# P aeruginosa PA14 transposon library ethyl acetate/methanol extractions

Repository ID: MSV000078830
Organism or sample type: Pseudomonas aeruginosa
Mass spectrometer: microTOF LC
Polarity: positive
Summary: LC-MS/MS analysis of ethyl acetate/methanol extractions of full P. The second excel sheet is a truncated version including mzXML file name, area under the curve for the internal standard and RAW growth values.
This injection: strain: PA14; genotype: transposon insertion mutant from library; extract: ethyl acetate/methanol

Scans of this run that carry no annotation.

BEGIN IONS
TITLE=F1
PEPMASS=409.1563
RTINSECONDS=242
100.0865 7
126.0561 8
175.0546 10
214.9964 5
303.3636 12
319.2763 6
325.1919 5
327.0912 5
370.8655 6
409.1603 100
END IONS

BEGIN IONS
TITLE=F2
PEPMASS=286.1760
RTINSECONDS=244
115.0505 6
132.0437 11
138.9132 5
146.0587 9
156.0835 5
158.0607 25
159.0676 32
171.0683 5
172.0744 21
174.0584 9
175.0605 14
183.0710 14
184.0750 66
185.0813 10
186.0541 15
187.9069 6
188.0729 9
196.0695 8
198.0912 82
199.0943 13
201.0736 8
202.0795 6
212.1031 10
225.1321 6
232.2068 5
258.1475 6
284.1864 8
286.1797 100
END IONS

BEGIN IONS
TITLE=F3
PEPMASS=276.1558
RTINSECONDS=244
105.0435 5
109.0995 5
115.0505 5
128.0533 5
132.0437 7
144.0487 5
146.0607 14
147.0680 13
159.0690 9
160.0420 9
161.0436 9
162.0536 11
172.0791 10
173.0821 5
175.0606 83
178.0471 21
186.0852 5
187.0892 5
188.0751 28
202.0835 13
202.9453 6
208.0622 5
214.1186 7
230.1135 5
242.1504 6
273.2114 8
274.1809 100
276.1566 22
END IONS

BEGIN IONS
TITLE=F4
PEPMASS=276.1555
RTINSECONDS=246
107.0652 4
110.0603 4
120.9841 4
128.0584 5
132.0415 4
145.0495 4
146.0589 20
147.0655 11
159.0650 19
160.0667 9
161.0743 4
162.0590 5
163.0558 3
174.0511 4
175.0607 100
176.0607 24
178.0579 6
186.0934 10
188.0686 16
189.0759 10
202.0854 13
216.0981 8
217.1042 4
233.1499 5
257.1691 4
258.1474 7
273.2003 8
274.1801 71
END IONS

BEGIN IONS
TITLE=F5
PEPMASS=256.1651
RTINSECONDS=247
104.0464 10
120.9771 13
146.0582 37
147.0678 22
158.0646 16
159.0662 44
168.0831 11
169.0599 11
172.0652 17
172.1319 10
175.0629 100
176.0636 21
183.0682 14
184.0703 38
185.0809 16
186.0552 74
187.0515 10
192.0801 10
195.1156 19
197.1306 10
198.0838 8
200.0679 9
201.0789 17
202.0744 11
214.1186 9
222.0060 11
243.0538 10
256.1681 40
END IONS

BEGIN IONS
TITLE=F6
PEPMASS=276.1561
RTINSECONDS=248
105.0695 6
146.0597 29
147.0696 9
148.0695 6
158.0569 23
159.0677 45
160.0719 11
161.0647 7
162.0561 16
166.9693 8
172.0702 10
175.0607 100
176.0650 21
178.0588 5
185.0949 5
186.0904 16
187.0906 4
188.0681 23
189.0799 6
191.0564 5
198.0890 7
202.0857 23
203.0772 7
206.0897 4
256.1584 6
258.1368 5
273.1954 17
274.1780 85
END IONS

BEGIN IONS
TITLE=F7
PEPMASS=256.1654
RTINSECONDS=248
146.0607 14
147.0659 12
159.0628 30
160.0710 6
161.0757 5
162.0479 6
168.0748 7
172.0744 26
174.0488 21
175.0625 100
176.0692 9
183.0713 5
184.0724 16
185.0082 7
186.0567 36
187.0678 4
188.0667 23
189.0659 5
201.0696 5
217.1039 5
END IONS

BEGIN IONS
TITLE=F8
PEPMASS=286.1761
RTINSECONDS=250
130.0661 4
144.0437 12
145.0513 6
146.0597 13
156.0723 7
158.0610 16
159.0661 78
160.0696 5
162.0545 33
163.0583 6
172.0741 22
174.0550 5
175.0623 15
176.0611 6
183.0638 17
184.0757 60
185.0777 20
186.0876 26
187.0888 5
188.0670 13
198.0908 62
199.0950 11
210.0883 6
212.1028 11
226.1179 4
240.1356 10
284.1967 5
286.1780 100
END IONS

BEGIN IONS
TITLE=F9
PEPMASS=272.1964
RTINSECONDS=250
146.0508 1
147.0675 2
158.0588 2
159.0671 50
160.0683 8
162.0563 1
168.0809 3
172.0744 26
173.0771 5
175.0611 5
176.0663 1
183.0713 1
184.0739 25
185.0799 19
186.0898 10
187.0951 1
198.0886 2
214.1164 3
229.1702 1
270.1834 43
272.2000 100
END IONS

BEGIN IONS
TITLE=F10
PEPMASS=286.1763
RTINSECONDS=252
146.0570 8
158.0617 13
159.0668 66
160.0746 8
162.0518 21
172.0760 19
173.0799 5
174.0576 8
175.0602 11
176.0675 4
183.0686 11
184.0721 48
185.0801 10
186.0778 15
188.0702 4
196.0784 5
197.0850 5
198.0910 61
199.0979 19
202.0870 4
212.1095 12
226.1192 12
227.1234 4
240.1385 6
254.1539 5
268.1678 5
284.1975 6
286.1800 100
END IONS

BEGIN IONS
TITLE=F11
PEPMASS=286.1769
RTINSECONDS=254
144.0415 4
145.0526 7
146.0612 5
156.0760 9
158.0595 27
159.0668 71
160.0713 6
162.0538 19
170.0561 3
172.0746 22
173.0791 7
174.0552 9
175.0636 12
176.0699 7
183.0664 16
184.0746 60
185.0782 22
186.0654 11
188.0664 7
196.0755 4
198.0891 64
199.0969 19
202.0869 5
212.1042 8
226.1229 6
240.1363 9
268.1654 8
286.1790 100
END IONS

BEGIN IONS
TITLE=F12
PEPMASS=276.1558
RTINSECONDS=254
104.0462 3
146.0648 13
147.0692 12
151.0047 4
159.0672 13
160.0696 8
162.0515 3
173.0839 4
174.0558 9
175.0631 56
176.0649 15
177.0669 3
178.0483 7
188.0728 13
189.0751 8
190.0615 4
202.0864 20
203.0850 4
204.0905 3
216.1093 3
228.1015 3
230.1226 3
242.1497 5
252.9299 3
263.9863 3
273.2018 11
274.1795 100
276.1563 38
END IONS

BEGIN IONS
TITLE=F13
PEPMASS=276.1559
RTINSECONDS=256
115.0571 4
133.0488 5
144.0408 4
146.0560 10
147.0663 12
148.0663 4
156.0752 4
157.0562 4
158.0563 3
159.0615 12
160.0659 11
162.0563 4
166.0645 3
170.0888 4
172.0751 5
173.0746 5
174.0604 3
175.0606 100
176.0653 19
177.0670 4
178.0437 5
188.0671 17
189.0724 8
202.0882 12
211.1161 4
273.2072 9
274.1815 73
276.1562 31
END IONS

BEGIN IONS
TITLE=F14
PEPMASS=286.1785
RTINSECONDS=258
130.0629 3
146.0599 4
156.0777 4
158.0588 14
159.0673 39
160.0737 7
162.0538 13
170.0688 2
172.0751 13
173.0818 4
174.0544 4
175.0597 5
176.0689 9
183.0658 20
184.0745 53
185.0818 12
186.0758 3
188.0680 6
196.0735 2
198.0907 57
199.0948 12
202.0842 3
212.1064 12
226.1221 8
240.1377 8
254.1538 2
268.1678 4
286.1801 100
END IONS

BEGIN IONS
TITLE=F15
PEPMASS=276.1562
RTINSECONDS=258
107.0848 4
146.0525 12
147.0675 15
158.0483 4
159.0596 4
160.0729 21
161.0768 8
162.0508 4
172.0764 7
173.0798 12
175.0598 65
176.0670 15
185.0733 4
186.0680 4
188.0681 8
189.0791 11
190.0533 6
197.9813 4
202.0845 14
203.0901 5
214.1275 4
216.1232 5
222.0341 4
226.1561 4
233.9189 5
258.1509 4
273.2024 19
274.1840 100
END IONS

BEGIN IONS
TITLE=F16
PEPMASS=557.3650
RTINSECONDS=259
145.0339 5
159.0676 3
185.0885 3
221.2370 4
245.1047 3
270.1832 64
271.1894 16
272.1989 33
273.2022 8
274.1805 3
286.1812 100
287.1815 10
288.1889 5
296.1783 3
326.1802 5
333.9971 3
341.3882 3
369.1112 4
376.0751 6
391.4077 5
471.2122 3
493.1577 3
502.2157 4
555.3318 5
END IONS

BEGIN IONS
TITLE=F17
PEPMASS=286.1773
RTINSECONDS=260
144.0455 4
146.0554 4
156.0834 5
158.0580 23
159.0667 100
160.0709 9
162.0554 34
170.0574 5
172.0746 40
174.0543 10
175.0600 18
176.0698 9
183.0665 15
184.0744 56
185.0818 10
186.0856 21
188.0662 5
196.0750 5
198.0906 60
199.0921 6
200.1003 4
202.0852 9
212.1070 7
226.1216 7
240.1353 11
270.1844 4
284.1956 6
286.1784 83
END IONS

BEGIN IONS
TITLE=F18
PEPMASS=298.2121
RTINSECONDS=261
93.0719 10
141.0092 6
144.0454 10
158.0609 9
159.0690 76
160.0714 10
162.0560 7
172.0766 28
173.0841 13
174.0520 8
175.0542 5
176.0761 9
183.0713 8
184.0797 9
196.0667 6
197.0766 8
198.0980 7
199.0999 6
201.9111 8
209.0375 6
210.0841 8
212.1039 9
216.1189 6
219.0618 7
296.2034 10
298.2157 100
END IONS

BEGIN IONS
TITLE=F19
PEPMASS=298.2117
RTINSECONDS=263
130.0663 12
146.0647 5
147.0833 4
156.0756 7
158.0553 6
159.0688 73
160.0685 11
172.0749 48
173.0795 17
175.0658 12
180.0741 5
183.0716 6
184.0704 4
185.0807 8
186.0877 6
195.0153 5
198.0894 19
199.0954 13
200.1040 7
201.0700 5
202.0835 5
210.0898 4
224.1100 6
226.1183 5
254.1587 5
284.0847 5
296.1900 11
298.2121 100
END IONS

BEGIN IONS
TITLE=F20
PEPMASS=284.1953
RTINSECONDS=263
84.0771 6
146.0562 13
147.0678 10
158.0606 19
159.0652 52
160.0701 21
162.0543 25
172.0739 27
173.0807 27
174.0576 14
175.0601 22
183.0680 20
184.0748 41
185.0822 27
186.0578 35
188.0659 18
196.0804 11
198.0899 100
199.1049 8
202.0949 11
210.0910 9
212.1072 42
226.1235 12
240.1334 12
244.1710 9
254.1587 7
268.1651 9
284.1976 64
END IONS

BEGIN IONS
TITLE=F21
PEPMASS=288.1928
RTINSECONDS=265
130.0634 1
146.0587 1
147.0648 1
156.0845 2
158.0591 4
159.0674 43
160.0704 5
162.0541 9
172.0743 11
173.0807 4
174.0578 1
175.0615 8
176.0667 3
183.0676 1
184.0743 4
185.0808 2
186.0887 9
187.0929 1
188.0688 2
189.0730 1
198.0910 5
200.1032 2
214.1201 1
240.1358 1
270.1833 1
271.1892 1
286.1813 10
288.1963 100
END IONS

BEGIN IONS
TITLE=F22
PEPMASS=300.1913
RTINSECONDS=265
117.0556 11
120.0536 8
132.0439 7
143.0759 7
146.0591 12
158.0578 9
159.0670 100
160.0724 32
162.0543 18
163.0593 7
172.0729 30
173.0750 16
176.0671 16
183.0545 6
184.0702 6
186.0918 11
188.0705 22
198.0915 18
199.0883 6
210.0900 8
212.1045 14
214.9030 7
216.1001 20
226.1185 7
232.1390 6
253.2654 7
298.2171 93
300.1943 59
END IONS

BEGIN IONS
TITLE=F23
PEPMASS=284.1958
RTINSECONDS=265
130.0682 7
144.0729 5
146.0582 12
158.0578 34
159.0666 100
160.0728 10
162.0544 11
168.0835 6
172.0755 35
173.0844 10
175.0622 24
182.0985 7
183.0707 6
184.0761 41
185.0799 23
186.0855 15
188.0746 14
197.0792 5
198.0914 88
199.0941 7
202.0837 8
212.1048 10
213.1034 7
226.1199 12
240.1329 10
254.1517 6
270.1852 5
284.1996 93
END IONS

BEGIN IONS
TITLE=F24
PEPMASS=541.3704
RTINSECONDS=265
269.2574 3
270.1845 100
271.1902 20
272.2010 100
273.2029 18
END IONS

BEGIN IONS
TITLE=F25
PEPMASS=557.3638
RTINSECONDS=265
94.0648 4
159.0701 11
162.0871 4
186.0853 4
196.0762 3
200.1042 4
229.1575 4
245.1154 4
267.1241 3
270.1825 92
271.1888 18
272.2019 95
273.1977 6
282.1330 4
284.1983 13
285.2070 6
286.1773 18
287.1781 8
288.1954 100
289.1966 11
291.2090 3
300.1857 3
309.1418 4
336.1216 3
346.0215 3
358.1730 4
391.0811 3
END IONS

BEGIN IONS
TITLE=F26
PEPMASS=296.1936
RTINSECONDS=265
145.0497 20
159.0702 100
160.0826 44
172.0751 73
183.0631 30
184.0741 18
186.0940 35
193.0178 15
199.9780 19
210.0890 22
211.0983 19
225.1132 32
236.0889 27
294.1314 18
296.1970 68
END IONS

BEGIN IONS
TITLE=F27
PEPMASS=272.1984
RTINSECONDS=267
130.0676 1
158.0575 1
159.0678 36
160.0719 4
168.0773 2
172.0751 17
173.0791 3
175.0610 2
184.0752 17
185.0810 9
186.0891 3
198.0906 1
270.1858 25
272.2015 100
END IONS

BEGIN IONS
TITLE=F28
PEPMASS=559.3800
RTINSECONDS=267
141.1002 3
147.0445 3
185.0864 2
203.0995 4
229.1570 2
241.8428 3
267.0924 2
270.1838 66
271.1874 16
272.2003 100
273.2040 18
286.1679 3
287.1870 4
288.1950 79
289.1977 24
290.2026 5
350.0998 2
357.6900 3
448.7669 2
END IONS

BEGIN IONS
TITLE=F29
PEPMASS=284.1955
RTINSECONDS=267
128.0460 9
146.0608 14
147.0697 10
158.0605 6
159.0674 100
160.0718 18
162.0534 37
168.0750 6
171.0714 9
172.0756 52
173.0800 7
174.0485 11
175.0606 52
176.0711 12
183.0672 16
184.0779 24
185.0880 7
186.0669 24
188.0666 17
193.0706 5
198.0891 70
199.0994 6
200.0900 6
212.1058 19
213.1030 10
226.1207 9
240.1327 7
268.1664 5
END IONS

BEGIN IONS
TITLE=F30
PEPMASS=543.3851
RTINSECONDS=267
172.0732 3
255.1858 3
258.1370 2
270.1822 48
271.1856 13
272.1984 100
273.2043 22
274.2154 2
286.1784 2
288.1873 3
335.0701 3
402.1623 2
405.8778 4
END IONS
